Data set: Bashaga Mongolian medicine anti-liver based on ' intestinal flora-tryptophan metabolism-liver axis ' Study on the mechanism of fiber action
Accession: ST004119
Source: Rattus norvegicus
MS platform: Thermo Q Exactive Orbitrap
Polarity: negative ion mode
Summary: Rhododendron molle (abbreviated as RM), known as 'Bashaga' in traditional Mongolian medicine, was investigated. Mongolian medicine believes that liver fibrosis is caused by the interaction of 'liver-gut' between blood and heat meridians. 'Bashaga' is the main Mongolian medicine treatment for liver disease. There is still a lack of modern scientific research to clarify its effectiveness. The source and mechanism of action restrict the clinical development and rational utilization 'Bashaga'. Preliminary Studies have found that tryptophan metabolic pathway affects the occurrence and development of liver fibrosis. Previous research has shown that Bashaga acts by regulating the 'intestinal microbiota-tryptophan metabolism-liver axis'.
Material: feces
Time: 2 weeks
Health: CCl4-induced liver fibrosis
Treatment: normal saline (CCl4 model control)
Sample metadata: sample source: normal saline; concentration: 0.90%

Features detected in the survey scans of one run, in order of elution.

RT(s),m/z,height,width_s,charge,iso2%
361,389.201,3.5e5,11,1,-
361,377.270,2.7e5,9,-,-
361,535.200,2.2e5,11,-,-
361,499.308,1.2e5,15,1,-
361,471.345,1.0e5,9,-,-
361,355.212,8.4e4,19,-,-
361,342.844,7.6e4,58,-,-
361,529.315,7.1e4,6,-,-
361,423.275,5.9e4,32,-,-
361,231.943,4.6e4,32,-,-
361,159.859,3.9e4,19,-,-
361,479.374,3.6e4,26,-,-
361,464.310,3.6e4,26,-,-
361,653.426,3.4e4,21,-,-
361,383.190,2.9e4,17,-,-
363,461.328,3.7e5,11,1,-
363,436.247,3.2e5,9,1,-
363,343.285,1.3e5,13,-,-
363,521.348,7.8e4,26,-,-
363,169.887,6.5e4,65,-,-
363,462.269,5.9e4,24,1,-
363,467.301,4.7e4,47,-,-
363,465.232,4.7e4,11,-,-
363,205.923,3.7e4,26,-,-
363,145.941,3.6e4,15,-,-
363,263.866,3.6e4,19,-,-
363,163.003,3.4e4,52,-,-
363,337.239,3.2e4,26,-,-
363,499.327,3.0e4,39,-,-
366,407.328,4.8e5,6,-,-
366,474.263,1.2e5,6,-,-
366,643.324,1.0e5,13,-,-
366,626.333,9.6e4,11,-,-
366,333.207,5.0e4,28,-,-
366,258.830,3.2e4,28,-,-
366,196.902,3.2e4,28,-,-
366,268.824,3.0e4,21,-,-
366,409.259,2.7e4,17,-,-
368,596.323,4.6e5,17,1,-
368,469.296,1.3e5,13,-,-
368,340.203,7.8e4,80,-,-
368,370.839,4.6e4,28,-,-
368,119.946,4.2e4,17,-,-
370,305.176,2.9e5,9,-,-
370,283.192,2.5e5,9,-,-
370,257.819,2.2e5,67,-,-
370,308.864,1.2e5,93,-,-
370,249.113,1.2e5,7,-,-
370,639.448,1.2e5,67,1,-
370,505.317,1.1e5,17,-,-
370,527.304,1.0e5,13,-,-
370,259.816,8.0e4,43,-,-
370,353.849,6.8e4,19,-,-
370,325.854,6.4e4,41,-,-
370,196.811,5.5e4,28,-,-
370,243.196,5.3e4,15,-,-
370,363.218,4.3e4,11,-,-
370,172.867,3.6e4,13,-,-
370,549.343,3.6e4,22,-,-
370,375.220,3.6e4,24,-,-
372,149.912,5.1e5,88,-,-
372,103.919,5.1e5,75,-,-
372,523.310,4.8e5,11,-,-
372,207.918,4.8e5,214,-,-
372,433.260,4.3e5,9,-,-
372,209.948,2.5e5,84,-,-
372,562.315,1.9e5,9,-,-
372,537.289,1.7e5,15,1,-
372,249.849,1.5e5,41,-,-
372,312.226,1.4e5,17,-,-
372,154.063,1.4e5,9,-,-
372,419.039,1.4e5,9,-,-
372,475.343,1.4e5,19,1,-
372,136.909,1.2e5,56,-,-
372,531.333,8.5e4,7,-,-
372,549.289,8.5e4,9,-,-
372,211.921,6.3e4,32,-,-
372,258.916,6.0e4,30,-,-
372,339.254,5.7e4,17,-,-
372,469.317,5.5e4,11,-,-
372,287.799,4.8e4,26,-,-
372,509.348,4.5e4,13,-,-
372,191.931,4.3e4,13,-,-
372,246.895,4.2e4,41,-,-
372,455.241,3.9e4,15,-,-
372,138.906,3.9e4,39,-,-
372,211.946,3.9e4,56,-,-
374,163.928,2.6e5,248,-,-
374,509.289,2.0e5,19,1,-
374,533.184,1.1e5,9,-,-
374,405.231,6.3e4,17,-,-
374,244.897,6.1e4,43,-,-
374,177.844,5.6e4,15,-,-
374,288.122,4.8e4,21,-,-
374,252.916,4.7e4,17,-,-
374,421.190,4.6e4,11,-,-
374,429.285,4.3e4,9,-,-
374,409.236,4.0e4,17,-,-
374,492.341,3.7e4,39,-,-
374,332.174,3.7e4,21,-,-
374,421.307,3.4e4,15,-,-
376,459.312,3.0e5,17,1,-
376,295.155,1.7e5,6,-,-
376,377.210,1.6e5,9,-,-
376,388.307,1.1e5,11,-,-
376,708.414,7.9e4,11,-,-
376,147.941,4.8e4,60,-,-
376,249.892,4.6e4,17,-,-
376,322.851,3.4e4,43,-,-
376,404.846,3.0e4,22,-,-
378,447.312,2.6e5,11,-,-
378,413.163,2.0e5,9,-,-
378,503.338,1.9e5,11,-,-
378,621.400,1.6e5,9,-,-
378,381.226,1.4e5,17,-,-
378,408.251,1.1e5,9,-,-
378,194.082,6.2e4,9,-,-
378,510.326,4.9e4,11,-,-
378,524.296,3.7e4,11,-,-
378,621.173,3.6e4,9,-,-
378,122.024,3.4e4,39,-,-
378,535.328,2.9e4,24,-,-
381,455.317,4.5e5,9,1,-
381,215.165,2.7e5,9,-,-
381,457.258,1.2e5,11,-,-
381,438.103,9.2e4,11,-,-
381,331.192,8.9e4,15,-,-
381,405.195,7.7e4,9,-,-
381,231.894,4.6e4,13,-,-
381,465.305,3.4e4,22,-,-
381,282.841,3.2e4,54,-,-
383,484.303,3.0e5,9,1,-
383,455.248,3.0e5,11,1,-
383,467.247,2.0e5,11,-,-
383,345.211,1.8e5,13,-,-
383,489.194,8.5e4,11,-,-
383,533.258,8.2e4,9,-,-
383,307.191,7.5e4,11,-,-
383,479.338,6.2e4,30,-,-
383,403.249,5.8e4,9,-,-
383,148.918,4.5e4,50,-,-
385,525.320,4.5e5,9,1,-
385,603.262,3.1e5,13,1,18
385,301.238,2.2e5,9,-,-
385,389.201,2.0e5,11,-,-
385,618.173,1.4e5,13,-,-
385,620.251,1.2e5,11,1,-
385,495.279,1.1e5,13,-,-
385,477.359,1.1e5,17,-,-
385,602.254,8.4e4,9,-,-
385,441.271,8.3e4,9,-,-
385,518.250,6.3e4,15,-,-
385,593.308,5.8e4,9,-,-
385,671.249,5.6e4,11,-,-
385,385.259,5.2e4,9,-,-
385,285.207,5.1e4,11,-,-
385,917.686,4.7e4,9,-,-
387,538.314,4.4e5,11,1,-
387,507.333,2.2e5,15,1,-
387,537.325,1.6e5,15,-,-
387,266.103,1.4e5,9,-,-
387,297.827,1.0e5,52,-,-
387,550.187,7.7e4,15,-,-
387,555.304,7.7e4,6,-,-
387,281.132,7.2e4,9,-,-
387,352.854,6.6e4,13,-,-
387,535.240,5.2e4,13,-,-
387,305.861,5.2e4,26,-,-
387,299.824,5.0e4,26,-,-
389,641.463,3.9e5,30,-,-
389,584.213,2.4e5,9,1,67
389,391.286,2.2e5,9,-,-
389,622.187,2.2e5,11,-,-
389,620.190,1.9e5,13,-,-
389,611.232,9.7e4,9,-,-
389,234.855,6.1e4,30,-,-
389,338.859,5.9e4,26,-,-
389,624.185,5.7e4,6,-,-
389,188.861,5.7e4,35,-,-
389,180.830,4.4e4,39,-,-
389,461.291,4.3e4,6,-,-
389,325.166,4.2e4,13,-,-
389,424.783,3.0e4,32,-,-
391,497.294,2.5e5,17,1,-
391,219.845,1.8e5,52,-,-
391,445.296,1.3e5,11,1,-
391,127.869,1.0e5,26,-,-
391,549.288,8.8e4,11,-,-
391,449.291,7.4e4,15,-,-
391,433.332,5.9e4,6,-,-
391,637.431,4.4e4,35,-,-
391,159.859,4.3e4,9,-,-
391,455.281,4.3e4,11,-,-
391,127.014,4.2e4,11,-,-
391,482.789,2.7e4,15,-,-
394,243.196,1.2e5,9,-,-
394,221.842,1.2e5,43,-,-
394,685.364,7.8e4,7,-,-
394,591.154,7.3e4,15,-,-
394,377.200,6.2e4,9,-,-
